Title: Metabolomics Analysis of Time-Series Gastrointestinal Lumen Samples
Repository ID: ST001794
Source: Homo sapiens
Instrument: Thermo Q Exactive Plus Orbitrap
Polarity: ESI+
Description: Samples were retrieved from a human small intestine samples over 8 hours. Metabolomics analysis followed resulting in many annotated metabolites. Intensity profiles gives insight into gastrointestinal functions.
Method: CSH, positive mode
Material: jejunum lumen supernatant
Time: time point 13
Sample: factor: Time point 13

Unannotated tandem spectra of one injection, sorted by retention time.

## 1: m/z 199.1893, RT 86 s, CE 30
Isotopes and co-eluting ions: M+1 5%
over 25%: 199.189. up to 5%: 74.097.

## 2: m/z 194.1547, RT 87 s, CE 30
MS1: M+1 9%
over 25%: 194.155. 5 to 25%: 135.044. up to 5%: 98.060.

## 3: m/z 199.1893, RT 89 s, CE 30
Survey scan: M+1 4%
over 25%: 199.189. up to 5%: 74.097.

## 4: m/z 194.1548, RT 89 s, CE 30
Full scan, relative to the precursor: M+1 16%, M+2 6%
over 25%: 194.155. 5 to 25%: 135.045.

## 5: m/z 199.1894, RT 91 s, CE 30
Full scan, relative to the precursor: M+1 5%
over 25%: 199.189. up to 5%: 74.097	115.076.

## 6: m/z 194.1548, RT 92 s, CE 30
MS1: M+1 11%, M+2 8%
over 25%: 194.155. 5 to 25%: 135.045. up to 5%: 98.061.

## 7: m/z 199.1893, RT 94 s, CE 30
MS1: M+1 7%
over 25%: 199.189. up to 5%: 74.097.

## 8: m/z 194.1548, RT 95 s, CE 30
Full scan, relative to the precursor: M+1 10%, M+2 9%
over 25%: 194.155. 5 to 25%: 135.044. up to 5%: 98.060.

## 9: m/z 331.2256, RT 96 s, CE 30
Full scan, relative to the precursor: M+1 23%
over 25%: 331.226. up to 5%: 331.345.

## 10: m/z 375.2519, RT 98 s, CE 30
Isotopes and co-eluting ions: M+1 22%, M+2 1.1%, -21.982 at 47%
over 25%: 375.252. up to 5%: 249.111.

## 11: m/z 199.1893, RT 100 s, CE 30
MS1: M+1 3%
over 25%: 199.189. up to 5%: 74.097.

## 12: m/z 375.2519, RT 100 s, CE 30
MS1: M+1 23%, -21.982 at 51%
over 25%: 375.252. up to 5%: 249.110.

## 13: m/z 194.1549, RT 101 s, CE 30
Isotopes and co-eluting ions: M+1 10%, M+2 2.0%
over 25%: 194.155. 5 to 25%: 135.044. up to 5%: 98.061.

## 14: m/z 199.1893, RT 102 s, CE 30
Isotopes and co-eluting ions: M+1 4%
over 25%: 199.189. up to 5%: 74.097.

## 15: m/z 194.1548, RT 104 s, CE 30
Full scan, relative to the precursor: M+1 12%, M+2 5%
over 25%: 194.155. 5 to 25%: 135.045. up to 5%: 98.060.

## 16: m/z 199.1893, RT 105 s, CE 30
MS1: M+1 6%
over 25%: 199.189. up to 5%: 74.097.

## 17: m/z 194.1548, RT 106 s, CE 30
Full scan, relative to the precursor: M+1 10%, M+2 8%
over 25%: 194.155. 5 to 25%: 135.044. up to 5%: 98.060.

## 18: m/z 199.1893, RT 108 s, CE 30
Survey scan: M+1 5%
over 25%: 199.189. up to 5%: 74.097.

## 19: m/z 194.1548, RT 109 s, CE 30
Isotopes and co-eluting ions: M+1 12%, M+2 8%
over 25%: 194.155. 5 to 25%: 135.044. up to 5%: 98.060.

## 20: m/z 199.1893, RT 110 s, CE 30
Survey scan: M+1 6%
over 25%: 199.189. up to 5%: 74.097.

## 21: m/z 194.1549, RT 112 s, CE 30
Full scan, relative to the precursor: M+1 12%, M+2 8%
over 25%: 194.155. up to 5%: 98.060	135.045.

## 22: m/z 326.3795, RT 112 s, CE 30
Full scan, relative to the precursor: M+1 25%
over 25%: 326.379. up to 5%: 186.222.

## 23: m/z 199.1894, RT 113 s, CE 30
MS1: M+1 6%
over 25%: 199.189. up to 5%: 74.097	100.076.

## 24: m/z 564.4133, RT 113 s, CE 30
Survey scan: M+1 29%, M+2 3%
over 25%: 83.086	107.102	247.245	265.252	339.290.

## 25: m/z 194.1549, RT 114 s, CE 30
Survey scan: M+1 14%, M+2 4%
over 25%: 194.155. 5 to 25%: 135.045. up to 5%: 98.061.

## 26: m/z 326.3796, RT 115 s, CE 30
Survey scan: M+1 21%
over 25%: 326.379. up to 5%: 186.223.

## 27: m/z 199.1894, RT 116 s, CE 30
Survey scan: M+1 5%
over 25%: 199.189. up to 5%: 74.097.

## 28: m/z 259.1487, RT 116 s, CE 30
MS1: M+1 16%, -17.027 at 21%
over 25%: 121.965	193.011	200.966	200.984.

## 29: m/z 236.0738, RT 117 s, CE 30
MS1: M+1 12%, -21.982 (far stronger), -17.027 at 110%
over 25%: 104.071	141.001	219.048. 5 to 25%: 133.867	189.843	236.071.

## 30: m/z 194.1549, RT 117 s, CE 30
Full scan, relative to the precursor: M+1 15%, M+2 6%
over 25%: 194.155. 5 to 25%: 135.045.

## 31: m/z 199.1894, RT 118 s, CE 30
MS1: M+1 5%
over 25%: 199.189. up to 5%: 74.097	83.086.

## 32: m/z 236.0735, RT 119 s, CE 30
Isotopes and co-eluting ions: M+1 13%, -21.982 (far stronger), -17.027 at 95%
over 25%: 104.071	197.073	219.048. 5 to 25%: 135.084	141.001	171.120	236.072. up to 5%: 89.059.

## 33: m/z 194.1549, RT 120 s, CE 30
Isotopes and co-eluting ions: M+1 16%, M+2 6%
over 25%: 194.155. 5 to 25%: 135.045. up to 5%: 98.060.

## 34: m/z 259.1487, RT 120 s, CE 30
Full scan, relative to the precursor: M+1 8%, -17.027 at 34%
over 25%: 196.819. 5 to 25%: 75.827	85.265	108.577	112.358	123.050	165.748	169.726	226.323	250.661.

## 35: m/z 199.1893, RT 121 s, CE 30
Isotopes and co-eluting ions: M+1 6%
over 25%: 199.189. up to 5%: 74.097	196.757.

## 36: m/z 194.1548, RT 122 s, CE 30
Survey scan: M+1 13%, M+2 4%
over 25%: 194.155. 5 to 25%: 135.044. up to 5%: 98.060.

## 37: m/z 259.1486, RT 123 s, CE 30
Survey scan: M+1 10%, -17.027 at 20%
over 25%: 78.429	79.392	80.948.

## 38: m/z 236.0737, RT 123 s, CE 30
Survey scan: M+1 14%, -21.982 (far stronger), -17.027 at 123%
over 25%: 104.071	219.048. 5 to 25%: 133.104	141.001. up to 5%: 95.049	128.955	171.122	233.894.

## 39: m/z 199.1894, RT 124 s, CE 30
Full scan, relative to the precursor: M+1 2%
over 25%: 199.189. up to 5%: 74.097	100.076	196.766.

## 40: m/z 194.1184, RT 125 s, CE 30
over 25%: 135.044	194.121. 5 to 25%: 98.060.

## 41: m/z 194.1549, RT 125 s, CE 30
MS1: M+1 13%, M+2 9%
over 25%: 194.155. 5 to 25%: 135.045. up to 5%: 98.060.

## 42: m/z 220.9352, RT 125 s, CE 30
over 25%: 90.977. up to 5%: 73.059	81.247	100.541	118.583	178.592	186.504	188.052	202.566.

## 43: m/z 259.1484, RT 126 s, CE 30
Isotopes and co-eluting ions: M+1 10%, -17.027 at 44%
over 25%: 80.948	105.060	106.871.

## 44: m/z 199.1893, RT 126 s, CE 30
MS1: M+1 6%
over 25%: 199.189. up to 5%: 74.097.

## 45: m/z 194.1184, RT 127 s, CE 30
over 25%: 135.045	194.121. 5 to 25%: 98.060.

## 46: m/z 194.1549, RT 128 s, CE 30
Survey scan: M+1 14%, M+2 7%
over 25%: 194.155. 5 to 25%: 135.045. up to 5%: 98.060.

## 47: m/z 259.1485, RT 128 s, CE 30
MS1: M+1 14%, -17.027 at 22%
over 25%: 73.143	100.683	119.729	125.421	200.853.

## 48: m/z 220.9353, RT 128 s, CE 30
over 25%: 90.977. up to 5%: 89.877	94.137	124.362	130.216	139.419	142.997	163.586	179.457	202.554.

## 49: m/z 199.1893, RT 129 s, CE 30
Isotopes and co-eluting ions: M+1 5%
over 25%: 199.189. up to 5%: 74.097	100.076.

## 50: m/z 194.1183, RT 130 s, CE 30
over 25%: 135.045	194.120. 5 to 25%: 98.060.

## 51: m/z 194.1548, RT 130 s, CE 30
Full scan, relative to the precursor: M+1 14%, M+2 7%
over 25%: 194.155. up to 5%: 98.060	135.044.

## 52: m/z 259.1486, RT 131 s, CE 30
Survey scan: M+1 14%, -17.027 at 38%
over 25%: 86.705	110.921	154.607	204.087.

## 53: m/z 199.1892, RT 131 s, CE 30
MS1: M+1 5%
over 25%: 199.189. up to 5%: 74.097	83.086.

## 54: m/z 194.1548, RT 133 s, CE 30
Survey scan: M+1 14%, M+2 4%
over 25%: 194.155. 5 to 25%: 135.045. up to 5%: 98.060.

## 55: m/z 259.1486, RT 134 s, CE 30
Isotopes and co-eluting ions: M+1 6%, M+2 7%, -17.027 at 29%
over 25%: 79.771	181.565	238.325	238.972.

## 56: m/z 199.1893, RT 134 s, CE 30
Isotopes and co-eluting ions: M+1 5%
over 25%: 199.189. up to 5%: 74.097.

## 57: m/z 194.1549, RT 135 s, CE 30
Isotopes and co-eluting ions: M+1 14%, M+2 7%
over 25%: 194.155. 5 to 25%: 135.045. up to 5%: 98.060.

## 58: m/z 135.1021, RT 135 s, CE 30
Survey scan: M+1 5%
over 25%: 73.065.

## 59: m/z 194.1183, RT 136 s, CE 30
over 25%: 135.045	194.120. 5 to 25%: 98.060.

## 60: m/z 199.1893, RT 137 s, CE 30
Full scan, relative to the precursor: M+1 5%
over 25%: 199.189. up to 5%: 74.097	100.076	196.863.

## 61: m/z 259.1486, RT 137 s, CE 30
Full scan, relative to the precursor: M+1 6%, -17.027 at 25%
over 25%: 73.262	115.080	118.421	139.572	171.431.

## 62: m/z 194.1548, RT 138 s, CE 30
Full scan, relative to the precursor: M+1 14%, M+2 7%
over 25%: 194.155. 5 to 25%: 135.045. up to 5%: 98.060.

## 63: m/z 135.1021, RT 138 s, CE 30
over 25%: 73.065.

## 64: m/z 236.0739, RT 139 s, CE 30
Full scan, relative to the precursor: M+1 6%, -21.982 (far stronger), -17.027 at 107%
over 25%: 104.071	219.048. 5 to 25%: 141.001	171.120	201.063	236.072.

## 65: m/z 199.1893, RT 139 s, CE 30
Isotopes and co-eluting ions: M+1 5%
over 25%: 199.189. up to 5%: 74.097	83.086.

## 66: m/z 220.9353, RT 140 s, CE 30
over 25%: 90.977. up to 5%: 72.552	84.227	85.408	95.049	142.997.

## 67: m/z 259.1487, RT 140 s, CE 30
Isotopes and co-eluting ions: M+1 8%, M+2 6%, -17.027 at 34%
over 25%: 82.875	89.803	130.490	133.314	193.409.

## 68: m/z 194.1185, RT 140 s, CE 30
over 25%: 135.045	194.121. 5 to 25%: 98.060.

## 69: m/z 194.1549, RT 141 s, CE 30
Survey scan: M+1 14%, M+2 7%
over 25%: 194.155. 5 to 25%: 135.045. up to 5%: 98.060.

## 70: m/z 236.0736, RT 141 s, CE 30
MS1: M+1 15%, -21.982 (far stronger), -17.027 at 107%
over 25%: 104.071	141.001	219.049. 5 to 25%: 133.105	152.991	171.122.

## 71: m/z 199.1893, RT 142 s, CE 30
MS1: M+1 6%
over 25%: 199.189. up to 5%: 74.097	83.086.

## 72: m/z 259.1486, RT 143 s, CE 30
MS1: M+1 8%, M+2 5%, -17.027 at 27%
over 25%: 75.518	75.664	81.275	131.042	191.314	202.549	239.975.

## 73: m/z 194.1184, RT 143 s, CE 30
over 25%: 135.044	194.120. 5 to 25%: 98.060.

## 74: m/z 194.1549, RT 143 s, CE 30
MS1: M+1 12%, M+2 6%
over 25%: 194.155. 5 to 25%: 135.044. up to 5%: 98.060.

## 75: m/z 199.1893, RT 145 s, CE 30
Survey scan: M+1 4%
over 25%: 199.189. up to 5%: 74.097.

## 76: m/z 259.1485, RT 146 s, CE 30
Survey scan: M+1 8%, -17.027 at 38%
over 25%: 72.205	85.694	102.390	124.254	135.363	173.022	177.999	190.698	223.363.

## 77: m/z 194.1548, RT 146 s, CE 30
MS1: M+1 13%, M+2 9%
over 25%: 194.155. up to 5%: 98.060	135.045.

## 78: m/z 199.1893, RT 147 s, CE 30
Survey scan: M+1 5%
over 25%: 199.189. up to 5%: 74.097	100.076.

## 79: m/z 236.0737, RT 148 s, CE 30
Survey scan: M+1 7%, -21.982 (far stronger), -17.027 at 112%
over 25%: 104.071	141.001	219.049. 5 to 25%: 121.081	135.033	201.069	236.073.

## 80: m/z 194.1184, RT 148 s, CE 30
over 25%: 135.044	194.120. 5 to 25%: 98.060.

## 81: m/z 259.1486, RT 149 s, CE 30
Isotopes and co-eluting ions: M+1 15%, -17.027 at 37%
over 25%: 70.786	94.410	129.170	137.267	139.197	146.270	199.496.

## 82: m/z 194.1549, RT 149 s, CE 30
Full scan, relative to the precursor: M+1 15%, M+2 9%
over 25%: 194.155. 5 to 25%: 135.044. up to 5%: 98.060.

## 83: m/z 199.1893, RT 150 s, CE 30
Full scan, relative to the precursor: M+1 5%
over 25%: 199.189. up to 5%: 74.097	84.089.

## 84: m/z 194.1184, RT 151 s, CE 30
over 25%: 135.045	194.121. 5 to 25%: 98.060.

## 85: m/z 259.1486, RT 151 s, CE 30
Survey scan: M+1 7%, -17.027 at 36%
over 25%: 109.366	113.143	138.199	164.929	189.626.

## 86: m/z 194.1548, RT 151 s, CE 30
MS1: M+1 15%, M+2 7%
over 25%: 194.155. 5 to 25%: 135.045. up to 5%: 98.060.

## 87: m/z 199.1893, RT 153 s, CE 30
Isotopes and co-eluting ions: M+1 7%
over 25%: 199.189. up to 5%: 74.097.

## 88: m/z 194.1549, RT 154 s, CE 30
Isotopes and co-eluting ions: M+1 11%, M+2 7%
over 25%: 194.155. 5 to 25%: 135.045. up to 5%: 98.060.

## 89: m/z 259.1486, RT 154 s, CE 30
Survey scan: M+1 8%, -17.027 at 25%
over 25%: 84.351	124.269	201.059.

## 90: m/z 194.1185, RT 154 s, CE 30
over 25%: 135.044	194.120.

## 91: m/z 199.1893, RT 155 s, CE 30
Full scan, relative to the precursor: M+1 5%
over 25%: 199.190. up to 5%: 74.097.

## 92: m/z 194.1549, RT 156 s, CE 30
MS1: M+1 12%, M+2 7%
over 25%: 194.155. 5 to 25%: 135.045. up to 5%: 98.060.

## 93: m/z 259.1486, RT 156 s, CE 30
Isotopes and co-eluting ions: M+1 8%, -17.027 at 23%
over 25%: 71.272	85.097	99.400	147.259	151.575	201.063.

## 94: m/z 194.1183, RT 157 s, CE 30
over 25%: 135.045	194.121. 5 to 25%: 98.060.

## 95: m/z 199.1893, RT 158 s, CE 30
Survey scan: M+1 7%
over 25%: 199.189. up to 5%: 74.097	83.086.

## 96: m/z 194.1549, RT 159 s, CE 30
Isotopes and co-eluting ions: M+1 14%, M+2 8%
over 25%: 194.155. 5 to 25%: 135.044. up to 5%: 98.060.

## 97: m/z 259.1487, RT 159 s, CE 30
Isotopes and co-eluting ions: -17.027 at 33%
over 25%: 72.024	113.240	115.209	117.460	174.592	203.602.

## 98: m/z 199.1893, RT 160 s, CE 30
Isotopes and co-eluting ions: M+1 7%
over 25%: 199.189. up to 5%: 74.097.

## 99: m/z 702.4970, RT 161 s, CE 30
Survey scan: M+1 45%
over 25%: 105.077	148.896	198.221	202.875	304.182	314.684	323.184	370.690	475.523	702.490.

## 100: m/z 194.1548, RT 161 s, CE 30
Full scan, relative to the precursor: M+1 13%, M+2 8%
over 25%: 194.155. 5 to 25%: 135.045. up to 5%: 98.060.

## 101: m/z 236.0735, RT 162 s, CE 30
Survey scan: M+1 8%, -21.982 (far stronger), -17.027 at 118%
over 25%: 104.071	219.048. 5 to 25%: 141.001	171.119	189.176	236.072. up to 5%: 114.862	161.797.

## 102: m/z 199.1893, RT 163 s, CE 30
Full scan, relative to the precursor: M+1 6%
over 25%: 199.189. up to 5%: 74.097	83.086	100.076.

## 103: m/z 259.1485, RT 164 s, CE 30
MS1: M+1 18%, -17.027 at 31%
over 25%: 197.893. 5 to 25%: 123.994	161.134	175.191.

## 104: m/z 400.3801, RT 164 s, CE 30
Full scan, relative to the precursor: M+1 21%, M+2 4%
over 25%: 311.296	400.380. up to 5%: 79.775	86.902	109.282	131.257	151.735	193.693	202.562.

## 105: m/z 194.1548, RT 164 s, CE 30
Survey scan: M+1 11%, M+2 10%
over 25%: 194.155. 5 to 25%: 135.045. up to 5%: 98.060.

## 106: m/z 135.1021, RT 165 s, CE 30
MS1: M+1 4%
over 25%: 73.065.

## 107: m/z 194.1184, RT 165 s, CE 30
over 25%: 135.045	194.121. 5 to 25%: 98.060.

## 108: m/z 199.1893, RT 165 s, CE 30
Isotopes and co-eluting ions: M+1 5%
over 25%: 199.189. up to 5%: 74.097.

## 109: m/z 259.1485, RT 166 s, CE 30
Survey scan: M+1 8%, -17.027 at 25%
over 25%: 78.678	161.380	171.011	174.242	202.552	206.518	217.670	251.272.

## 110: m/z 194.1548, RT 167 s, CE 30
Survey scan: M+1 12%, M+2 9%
over 25%: 194.155. up to 5%: 98.060	135.045.

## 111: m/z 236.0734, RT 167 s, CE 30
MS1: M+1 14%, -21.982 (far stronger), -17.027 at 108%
over 25%: 104.071	141.001	219.048. 5 to 25%: 137.127	139.116	171.121	180.915	236.072. up to 5%: 109.861.

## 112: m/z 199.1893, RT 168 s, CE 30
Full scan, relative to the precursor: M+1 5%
over 25%: 199.189. up to 5%: 74.097	100.076.

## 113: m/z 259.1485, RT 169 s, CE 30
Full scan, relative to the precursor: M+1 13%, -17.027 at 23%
over 25%: 80.948	116.118	185.150	248.909.

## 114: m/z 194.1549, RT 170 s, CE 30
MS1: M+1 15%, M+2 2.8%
over 25%: 194.155. 5 to 25%: 135.045. up to 5%: 98.060.

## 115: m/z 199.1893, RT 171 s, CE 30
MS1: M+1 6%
over 25%: 199.189. up to 5%: 74.097	83.086.

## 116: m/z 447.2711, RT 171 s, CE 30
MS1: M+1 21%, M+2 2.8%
over 25%: 90.977	379.283. up to 5%: 82.945	149.023	186.805.

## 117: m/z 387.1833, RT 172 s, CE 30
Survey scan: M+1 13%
over 25%: 387.184. 5 to 25%: 202.559. up to 5%: 136.679	205.638	222.640	293.587.

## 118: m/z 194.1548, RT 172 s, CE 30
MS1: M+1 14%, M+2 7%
over 25%: 194.155. 5 to 25%: 135.045. up to 5%: 98.060	104.071.
